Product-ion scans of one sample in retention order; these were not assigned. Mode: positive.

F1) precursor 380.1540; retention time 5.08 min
116.020:7 130.049:15 133.104:6 145.103:5 159.115:6 162.022:100 165.024:6 169.053:5 179.056:5 187.111:5 199.115:25 225.134:5 233.082:9 235.092:5 320.124:13 336.176:5 345.170:8 362.147:26 363.226:5 363.302:6 378.235:11 380.151:23

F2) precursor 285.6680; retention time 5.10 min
93.068:7 95.085:15 133.105:9 159.123:9 179.089:10 187.106:7 189.087:7 191.110:7 197.104:11 197.130:7 206.120:11 215.122:54 224.126:100 225.128:12 233.132:79 234.138:9 242.140:56 251.147:32 260.149:77 263.155:44 269.106:10 272.160:71

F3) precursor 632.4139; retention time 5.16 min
159.120:13 213.166:11 220.098:9 247.173:11 355.263:70 356.262:9 373.274:53 374.277:20 391.286:12 429.234:19 430.242:8 447.235:20 463.236:12 465.257:24 466.255:9 605.391:20 605.894:16 613.892:10 614.391:9 623.408:13 630.397:12 632.418:100

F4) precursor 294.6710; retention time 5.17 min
105.075:16 145.050:18 145.104:42 149.980:20 154.995:22 186.144:20 195.124:20 213.111:18 223.106:100 232.111:29 234.804:16 237.166:16 251.097:19 253.129:20 260.203:18 274.149:16 275.202:29 281.167:18 282.157:21 284.205:26 291.176:18 293.157:25

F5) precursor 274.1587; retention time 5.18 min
190.102:21 192.105:25 203.058:16 213.171:26 215.123:35 224.132:51 232.110:40 232.134:23 234.129:18 239.105:21 239.880:20 242.139:63 251.149:45 253.135:19 254.107:20 254.239:18 257.160:30 258.163:16 260.151:59 263.152:32 263.200:19 272.156:100

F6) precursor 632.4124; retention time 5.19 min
147.117:14 355.263:83 356.267:17 373.275:33 374.277:29 391.278:13 409.189:13 411.226:27 429.233:50 433.237:12 447.245:46 448.244:24 451.239:13 465.252:50 466.256:14 483.252:19 605.391:16 614.405:15 623.920:15 630.264:14 630.425:14 632.420:100

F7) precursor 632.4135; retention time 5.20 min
119.085:9 135.114:8 161.131:13 205.109:8 337.258:9 355.267:62 356.266:16 373.274:36 374.275:9 411.226:9 412.226:9 429.235:28 430.241:10 447.244:60 448.252:19 449.244:8 465.253:50 483.260:13 484.254:8 614.404:20 615.402:14 632.412:100

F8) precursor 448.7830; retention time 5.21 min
159.117:20 355.265:70 356.263:14 373.275:32 374.287:16 391.286:16 392.245:25 393.204:13 401.254:28 401.749:13 410.258:13 411.251:13 414.312:13 419.268:15 419.771:12 420.258:13 428.270:16 429.231:33 437.277:30 437.772:17 446.261:16 447.244:100

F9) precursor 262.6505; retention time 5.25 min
109.102:7 115.078:8 157.095:7 177.088:9 179.096:7 182.080:6 182.107:7 200.107:11 215.116:9 223.120:29 224.125:14 232.121:22 233.070:7 233.130:18 241.130:100 244.050:8 250.134:54 251.142:6 253.146:7 259.140:16 260.143:7 261.133:18

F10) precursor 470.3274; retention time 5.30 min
159.119:2 208.136:1 235.163:3 236.164:1 253.198:1 353.252:2 355.263:4 371.256:1 373.271:2 411.218:1 419.268:1 429.262:7 430.268:1 431.282:3 436.268:3 437.272:4 446.280:4 446.790:1 447.243:10 448.245:2 465.251:5 470.327:100

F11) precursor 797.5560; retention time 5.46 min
120.083:5 136.075:7 137.060:5 161.135:4 311.205:7 317.233:3 335.246:4 353.249:52 354.252:9 355.266:24 356.271:6 357.268:3 371.260:100 372.263:28 373.277:14 389.271:38 390.268:9 391.286:26 392.176:4 392.284:6 794.417:8 794.758:4

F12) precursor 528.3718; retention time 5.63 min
145.100:2 170.119:1 182.119:2 183.122:1 195.122:1 196.131:2 210.144:3 211.150:1 235.153:1 355.269:1 411.300:2 429.302:1 463.237:1 481.246:1 508.351:2 509.354:1 510.367:2 511.360:1 525.352:3 526.263:1 526.354:14 528.369:100

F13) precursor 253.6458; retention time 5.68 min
119.091:10 129.069:11 146.112:10 154.060:15 170.079:30 171.114:14 175.953:12 184.095:12 195.067:16 199.153:10 206.115:30 206.161:12 211.120:14 214.111:13 215.118:38 219.108:10 224.129:100 226.127:13 233.128:38 237.219:13 242.135:51 244.134:14

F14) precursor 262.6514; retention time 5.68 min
133.105:10 142.077:10 161.076:12 163.051:8 169.069:17 177.085:20 183.089:12 185.135:9 206.116:30 215.125:42 217.075:12 219.054:9 224.128:100 226.086:12 229.083:15 233.132:55 242.136:57 243.090:10 245.143:14 251.117:9 254.150:13 256.154:10

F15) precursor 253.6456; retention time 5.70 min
79.048:15 83.085:13 121.099:23 134.103:15 143.088:13 164.080:15 164.120:12 169.073:14 176.079:13 176.089:15 177.088:14 179.065:13 190.097:17 213.163:17 215.129:46 224.125:64 233.138:100 241.090:15 241.132:25 242.144:30 245.136:25 251.135:38

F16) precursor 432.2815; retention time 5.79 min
81.069:2 85.028:17 119.084:3 139.113:2 153.130:2 205.202:3 223.208:3 241.149:3 287.220:9 288.227:2 291.220:2 325.239:4 335.225:2 353.235:3 355.262:6 371.238:3 373.275:4 413.308:8 415.327:5 429.767:2 430.317:100 432.283:59

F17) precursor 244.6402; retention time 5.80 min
79.042:3 81.064:3 107.086:5 131.087:6 170.080:4 184.126:3 185.057:3 188.108:3 196.096:3 199.071:3 203.101:4 205.103:3 206.113:8 215.117:6 215.794:4 224.126:37 225.130:7 226.121:3 231.176:4 233.132:44 236.142:3 242.138:100

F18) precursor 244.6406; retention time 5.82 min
83.047:5 88.076:6 108.090:8 145.106:8 148.065:7 152.064:6 175.090:6 185.048:6 190.076:7 190.100:17 193.036:9 197.102:6 201.049:7 203.105:10 204.061:6 205.101:10 215.121:8 224.128:35 233.131:100 234.114:7 242.139:96 243.108:10

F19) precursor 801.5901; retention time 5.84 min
136.079:3 161.132:4 171.119:4 193.127:4 213.167:8 225.168:2 227.179:2 245.158:6 257.209:4 355.265:100 356.269:18 357.277:4 373.276:73 374.281:16 389.270:4 390.285:3 391.250:3 391.284:12 392.216:3 393.217:3 398.239:4 801.584:4

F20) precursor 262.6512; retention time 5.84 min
148.057:10 149.134:7 153.064:9 155.056:7 157.016:7 158.106:13 169.066:9 179.065:7 183.089:9 203.102:19 206.113:7 213.086:8 215.063:9 215.109:10 216.061:8 224.126:55 227.182:9 233.133:96 242.084:13 242.138:100 251.161:12 254.151:28

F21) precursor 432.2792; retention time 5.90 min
81.067:24 130.087:29 139.052:62 159.120:31 171.108:25 173.097:27 173.137:24 177.136:24 183.119:27 190.164:23 199.149:34 241.204:25 333.237:34 348.307:24 354.219:24 355.273:54 379.298:33 395.300:27 396.303:28 413.307:100 415.319:60 430.289:85

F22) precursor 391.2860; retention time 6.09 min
133.103:35 145.100:15 147.117:16 149.096:16 157.101:19 159.116:21 171.121:18 173.135:17 199.148:16 327.269:15 328.275:15 335.236:15 337.257:23 353.251:40 354.258:17 355.263:100 356.299:43 357.305:14 371.258:73 373.275:80 374.281:23 389.268:69

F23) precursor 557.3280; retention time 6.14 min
85.028:6 95.085:3 121.101:2 135.116:2 144.102:8 148.099:2 164.040:3 197.129:2 232.192:2 251.201:3 268.150:2 274.113:2 335.220:11 336.221:2 380.283:5 518.330:3 540.287:2 542.315:2 554.398:3 555.263:3 555.342:3 557.327:100

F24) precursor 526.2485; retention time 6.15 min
130.048:9 142.022:8 182.056:8 197.082:100 198.087:25 209.075:8 223.093:8 237.124:9 263.126:9 337.256:7 341.216:8 469.368:9 483.895:7 487.357:18 489.299:8 505.376:11 507.367:10 520.888:9 523.348:19 523.393:8 524.363:14 526.249:43

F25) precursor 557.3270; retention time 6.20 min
83.085:5 85.030:7 116.078:3 130.087:8 135.096:4 135.116:5 164.042:4 200.073:4 252.202:4 254.157:4 274.116:6 279.229:9 293.142:5 335.226:11 404.191:4 416.311:4 505.320:5 541.342:4 547.814:4 554.362:7 555.293:9 557.326:100

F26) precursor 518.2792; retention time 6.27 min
204.150:7 322.200:7 353.254:13 355.261:12 371.263:9 373.275:11 389.269:8 391.293:18 395.225:11 413.237:48 414.240:7 431.250:63 432.251:25 449.257:59 450.263:17 467.269:48 495.263:100 496.259:14 513.274:17 515.353:45 516.288:8 516.363:11

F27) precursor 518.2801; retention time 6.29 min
253.196:15 261.164:10 262.255:14 355.258:20 371.260:19 395.224:12 413.235:55 414.241:20 431.248:73 432.252:14 449.260:52 450.267:13 467.271:37 468.273:17 476.201:11 495.265:100 496.266:27 499.254:11 513.268:11 515.356:100 516.361:28 518.282:12

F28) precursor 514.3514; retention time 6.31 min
117.070:3 153.073:4 203.146:3 262.258:3 329.259:3 333.287:4 413.235:6 414.237:3 417.226:3 417.278:3 431.242:5 449.260:9 455.302:3 467.259:6 495.263:19 496.281:3 499.280:3 511.356:12 512.265:3 512.332:6 512.372:7 514.352:100

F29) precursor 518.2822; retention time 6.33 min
86.096:18 145.101:17 253.199:20 262.259:24 264.265:17 337.255:23 372.259:18 373.268:21 395.226:17 413.241:79 431.251:60 447.239:21 449.259:73 465.250:32 466.253:21 467.275:44 473.346:19 493.247:24 495.264:100 496.268:24 515.295:26 515.364:98

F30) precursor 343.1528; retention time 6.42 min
113.101:13 122.105:8 135.120:8 143.090:8 148.996:8 155.122:8 164.041:7 173.135:9 177.105:10 187.022:8 188.033:8 265.186:8 295.225:8 296.236:7 296.265:8 316.176:9 322.177:8 323.264:13 327.166:7 328.204:10 341.265:9 343.151:100

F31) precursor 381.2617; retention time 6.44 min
101.074:8 123.114:5 149.097:5 153.109:6 156.088:6 161.131:6 189.090:6 199.111:7 219.174:20 233.052:6 233.114:6 235.135:7 266.124:6 281.143:10 285.191:5 327.243:7 333.185:6 349.157:6 366.148:7 379.233:14 379.283:13 381.262:100

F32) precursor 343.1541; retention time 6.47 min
133.104:10 135.123:10 157.101:9 167.108:10 169.023:9 171.118:17 184.139:10 213.129:8 227.084:11 260.086:9 261.228:15 264.163:16 267.163:9 298.177:8 305.111:10 321.208:9 325.656:13 327.231:10 327.266:11 341.327:12 341.650:13 343.152:100

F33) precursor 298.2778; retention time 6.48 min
81.068:8 121.108:5 133.066:7 133.100:5 147.122:8 179.088:5 192.106:6 201.048:5 209.198:8 211.163:6 243.122:5 245.074:5 253.146:5 258.147:6 262.261:13 276.256:6 280.202:6 280.267:100 281.231:5 281.270:24 291.160:12 298.282:32

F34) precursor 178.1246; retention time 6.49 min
91.054:7 102.970:8 107.066:13 119.050:9 121.040:10 133.034:13 135.116:6 137.079:10 149.009:16 163.074:7 178.126:100

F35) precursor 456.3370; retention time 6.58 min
81.069:7 85.031:9 101.869:5 119.086:8 133.098:6 135.118:5 148.126:5 149.102:5 162.034:6 213.168:8 219.137:4 249.190:10 264.272:5 288.201:4 337.662:4 383.289:6 401.299:6 402.228:5 419.302:5 454.189:9 454.240:5 456.334:100

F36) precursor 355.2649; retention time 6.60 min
101.009:18 109.103:14 110.060:12 133.101:16 155.082:17 159.119:23 161.136:15 165.167:12 173.133:16 175.151:16 177.122:12 193.122:16 199.151:25 209.121:12 224.241:11 245.153:14 273.191:19 287.131:12 313.217:15 317.183:12 319.238:15 355.262:100

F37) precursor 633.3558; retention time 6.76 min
121.100:3 126.022:2 130.088:4 131.092:2 133.101:2 148.099:3 164.039:2 183.069:2 229.164:2 274.117:2 278.221:2 299.263:2 302.990:1 318.304:10 368.150:1 411.253:5 513.243:1 600.274:1 630.314:2 630.400:2 631.396:3 633.359:100

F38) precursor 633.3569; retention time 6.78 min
85.028:5 126.023:6 130.085:10 131.092:4 135.118:5 144.101:4 174.138:4 188.076:3 253.196:4 274.113:6 300.286:3 318.301:22 332.162:3 341.173:3 357.279:13 393.207:3 411.245:5 413.236:6 431.250:3 630.429:5 631.435:6 633.359:100

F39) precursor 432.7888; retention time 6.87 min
135.120:9 161.137:8 195.136:8 215.185:10 221.159:11 357.281:100 358.284:34 394.261:9 395.229:29 403.272:30 403.774:12 412.277:72 412.780:43 413.240:61 414.239:11 421.278:60 421.739:8 421.786:23 422.285:7 422.789:9 423.285:10 431.250:69

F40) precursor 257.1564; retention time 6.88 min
95.086:7 107.085:8 123.116:6 147.126:5 149.135:6 161.132:6 164.080:6 170.082:9 184.096:9 197.103:17 204.109:8 209.050:5 217.076:6 225.136:41 233.135:13 234.140:100 235.135:6 237.144:33 243.143:22 246.148:66 253.114:8 255.157:20

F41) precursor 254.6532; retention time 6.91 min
109.101:14 130.051:6 161.071:8 174.084:9 177.088:6 177.853:7 178.104:12 179.115:7 184.096:8 193.197:8 197.101:7 207.117:8 216.101:7 216.131:20 223.059:7 225.132:100 234.142:74 235.084:19 236.788:6 243.143:30 245.127:7 246.152:22

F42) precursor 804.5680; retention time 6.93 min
329.247:8 347.256:4 357.280:38 358.283:8 409.340:4 410.267:21 410.328:9 411.220:7 411.273:5 411.332:4 413.266:15 415.284:100 416.285:22 417.292:4 431.249:6 433.292:15 449.255:8 467.274:5 608.419:21 608.927:14 609.421:7 785.595:5

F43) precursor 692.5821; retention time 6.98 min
121.102:1 252.270:9 264.272:4 265.270:1 282.228:1 282.281:100 283.285:20 284.290:1 300.291:83 301.294:17 302.296:1

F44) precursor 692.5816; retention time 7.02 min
252.270:9 264.270:5 282.281:100 283.283:18 284.284:3 300.292:69 301.294:18 357.278:2 386.276:1 449.085:1 674.945:1 689.353:1

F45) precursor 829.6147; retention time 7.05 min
149.133:7 159.119:10 282.288:7 299.262:37 300.266:7 300.292:9 307.265:32 308.272:8 337.251:11 355.267:17 357.280:100 358.284:11 375.290:22 383.298:28 384.297:10 401.306:20 402.308:10 419.315:12 422.274:10 437.193:33 440.281:83 441.286:20

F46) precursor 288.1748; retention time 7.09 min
83.084:9 95.084:10 129.014:18 167.039:16 173.008:11 201.106:12 213.960:13 218.125:11 219.178:13 229.198:10 231.070:9 251.238:15 256.267:34 257.271:10 262.126:11 265.115:9 267.149:20 268.275:11 269.261:12 275.729:13 276.146:15 286.276:100

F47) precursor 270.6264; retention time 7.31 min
81.068:27 93.075:55 118.917:31 136.933:100 154.944:85 172.923:35 172.956:27 176.051:32 185.152:31 190.967:28 192.957:32 210.058:42 210.969:54 219.209:30 222.028:38 228.987:31 230.252:27 230.978:27 246.986:51 255.238:30 260.296:35 262.103:41

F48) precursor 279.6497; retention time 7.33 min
81.068:30 104.105:41 107.088:29 109.064:27 112.990:52 119.088:27 136.932:41 139.032:27 154.948:33 158.046:41 166.060:26 167.075:30 184.074:52 190.962:39 198.967:51 216.980:100 228.982:31 239.851:30 240.104:46 247.149:34 268.143:30 271.145:40

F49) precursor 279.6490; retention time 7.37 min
95.081:27 96.080:20 100.036:33 118.911:21 120.915:24 136.933:24 149.025:27 154.940:31 163.089:43 175.149:36 180.959:53 184.069:100 184.106:22 190.960:35 216.968:25 216.994:26 219.120:21 228.974:23 240.100:50 243.138:31 268.152:32 269.169:26

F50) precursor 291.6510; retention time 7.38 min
86.097:36 104.109:63 111.081:37 119.082:26 131.079:30 164.120:35 165.043:23 180.956:65 183.074:25 183.094:29 184.078:100 185.077:25 190.969:42 198.965:32 210.969:23 228.977:53 240.091:23 260.044:32 271.112:38 282.776:24 285.174:41

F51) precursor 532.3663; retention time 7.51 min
104.105:5 109.102:8 131.086:4 133.103:4 156.046:5 184.075:6 201.071:20 219.182:5 243.088:4 251.197:5 261.121:6 303.235:5 388.294:4 391.425:4 417.257:4 453.259:4 473.273:5 494.295:5 514.317:4 529.325:11 530.330:12 532.365:100

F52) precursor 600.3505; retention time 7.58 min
122.061:37 140.066:9 152.071:31 170.079:11 188.093:49 202.033:10 206.103:21 220.040:35 276.063:26 277.069:9 496.357:9 516.306:100 517.314:36 518.302:10 546.325:12 564.324:42 565.342:16 566.348:9 582.345:59 583.339:12 584.346:8 600.351:93

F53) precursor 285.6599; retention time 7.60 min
104.107:67 106.073:18 112.018:17 131.001:14 149.009:15 154.939:33 156.975:17 158.041:30 162.028:19 162.950:33 167.043:14 184.073:43 185.065:15 186.081:18 190.967:25 228.979:15 249.248:18 265.114:15 268.156:20 274.142:16 277.156:100 282.289:16

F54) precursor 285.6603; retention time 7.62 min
84.079:18 95.084:17 104.108:16 105.108:15 112.991:44 121.100:15 136.934:28 164.976:16 172.954:24 184.075:63 198.973:30 224.119:22 228.984:28 240.092:20 243.132:20 260.092:15 268.148:29 268.303:27 276.718:23 276.873:57 277.156:100 282.154:17

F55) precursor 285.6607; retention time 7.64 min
83.084:18 101.058:19 104.105:100 112.072:19 118.921:37 121.103:22 123.109:20 131.002:47 135.110:19 136.928:23 147.119:38 162.948:21 179.952:19 184.071:30 191.969:22 210.088:21 216.996:25 228.981:40 240.035:19 268.307:27 276.782:37 277.162:63

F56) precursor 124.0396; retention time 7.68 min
84.958:3 124.039:100

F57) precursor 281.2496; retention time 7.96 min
83.083:88 85.102:57 95.089:86 109.102:100 111.116:77 132.094:47 133.104:58 136.932:82 147.118:86 154.942:55 158.040:59 172.954:40 179.152:59 180.152:54 180.960:63 184.077:67 221.236:66 245.230:80 257.133:91 263.241:91 269.162:77 281.251:67

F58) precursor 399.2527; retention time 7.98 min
83.086:17 85.028:100 142.086:9 143.011:15 150.138:11 199.075:30 200.081:14 264.274:8 278.286:16 283.263:11 299.165:82 341.272:40 342.275:24 352.326:21 367.691:14 374.234:10 379.195:11 382.338:34 383.337:19 384.274:10 397.296:17 399.258:51

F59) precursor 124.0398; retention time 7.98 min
80.044:3 124.041:100

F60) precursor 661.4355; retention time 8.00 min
81.068:2 133.041:1 156.052:2 183.151:3 229.109:2 229.156:100 230.160:12 258.091:2 273.258:1 337.275:5 339.291:6 355.244:2 371.175:3 389.177:3 483.300:2 492.314:2 521.349:1 537.823:2 628.327:2 643.467:2 659.366:2 661.437:37

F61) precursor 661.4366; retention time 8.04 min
121.100:2 133.043:3 150.139:2 155.012:2 183.152:3 201.073:2 229.157:100 230.161:8 231.167:2 233.120:2 279.245:2 292.295:2 327.024:2 337.275:3 339.288:10 389.186:7 390.192:2 399.173:2 465.321:2 618.480:2 634.895:2 661.440:32

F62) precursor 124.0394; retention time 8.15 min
107.056:6 124.039:100

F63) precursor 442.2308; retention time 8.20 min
143.010:2 184.779:2 232.189:2 244.074:2 254.197:2 383.319:3 418.132:2 424.357:3 426.209:5 434.828:2 439.781:2 440.320:3 442.230:100

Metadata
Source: Mus musculus
MS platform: maXis
Preparation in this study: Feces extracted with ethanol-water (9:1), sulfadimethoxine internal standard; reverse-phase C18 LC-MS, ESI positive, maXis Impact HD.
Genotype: Rag1 knockout
Time: 11 months
Material: feces
Method: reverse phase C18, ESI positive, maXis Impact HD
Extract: ethanol-water (9:1)
Health: NASH, obese, no b or t cells
Antibiotics: none
Treatment: high-fat diet
Strain: C57Bl/6
Data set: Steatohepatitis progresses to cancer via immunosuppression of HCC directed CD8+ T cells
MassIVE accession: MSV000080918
